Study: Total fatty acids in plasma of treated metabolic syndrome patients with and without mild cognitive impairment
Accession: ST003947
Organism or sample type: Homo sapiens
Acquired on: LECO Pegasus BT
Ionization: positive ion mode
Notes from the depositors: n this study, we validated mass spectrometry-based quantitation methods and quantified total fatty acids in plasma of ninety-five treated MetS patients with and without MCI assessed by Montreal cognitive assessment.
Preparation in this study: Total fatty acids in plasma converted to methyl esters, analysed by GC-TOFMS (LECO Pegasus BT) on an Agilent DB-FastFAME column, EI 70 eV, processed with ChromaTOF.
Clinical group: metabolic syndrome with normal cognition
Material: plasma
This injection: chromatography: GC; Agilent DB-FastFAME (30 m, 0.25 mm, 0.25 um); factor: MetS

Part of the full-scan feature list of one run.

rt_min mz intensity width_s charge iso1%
4.13 74.0 3.2e5 261 - -
8.37 74.0 1.1e4 173 - -
10.40 74.0 3.1e5 82 - -
10.40 75.0 4.3e4 54 - -
13.26 74.0 5.6e4 31 - -
13.63 67.1 2.5e4 43 - -
18.90 79.1 1.6e4 32 - -
20.14 74.0 1.9e3 26 - -
22.52 74.0 1.6e3 98 - -
